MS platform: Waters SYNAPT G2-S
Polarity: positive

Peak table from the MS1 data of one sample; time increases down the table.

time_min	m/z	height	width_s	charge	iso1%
4.19	304.226	1.1e3	31	-	-
4.19	922.418	1.0e3	19	-	-
4.19	521.332	1.0e3	16	-	-
4.19	577.412	9.6e2	6	-	-
4.19	719.514	9.6e2	9	-	-
4.20	273.261	1.0e3	12	-	-
4.20	407.334	9.1e2	17	-	-
4.20	451.361	7.2e2	6	-	-
4.22	1013.661	2.0e3	41	1	67
4.22	431.391	1.9e3	50	-	-
4.22	608.382	1.8e3	75	-	-
4.22	459.275	1.8e3	75	-	-
4.22	738.446	1.2e3	23	-	-
4.22	562.333	9.0e2	9	-	-
4.22	421.232	7.9e2	16	-	-
4.22	327.379	7.2e2	9	-	-
4.24	520.330	2.2e3	75	-	-
4.24	992.740	1.2e3	29	-	-
4.25	383.248	1.6e3	63	-	-
4.25	307.227	8.9e2	26	-	-
4.25	666.386	8.1e2	25	-	-
4.25	332.554	8.1e2	5	-	-
4.25	332.606	7.3e2	4	-	-
4.27	1097.234	3.6e3	44	-	-
4.27	652.412	1.5e3	14	-	-
4.27	332.808	1.4e3	8	-	-
4.27	347.313	1.3e3	56	-	-
4.27	1076.300	1.1e3	40	-	-
4.27	556.442	1.1e3	7	-	-
4.27	936.565	9.9e2	18	-	-
4.27	532.319	9.5e2	7	-	-
4.27	732.548	7.6e2	16	-	-
4.27	372.347	7.4e2	7	-	-
4.29	175.119	2.7e3	10	-	-
4.29	485.357	2.1e3	37	-	-
4.29	766.255	2.1e3	7	-	-
4.29	459.282	1.6e3	8	-	-
4.29	585.351	1.4e3	37	-	-
4.29	740.459	1.2e3	8	-	-
4.29	754.206	1.1e3	12	-	-
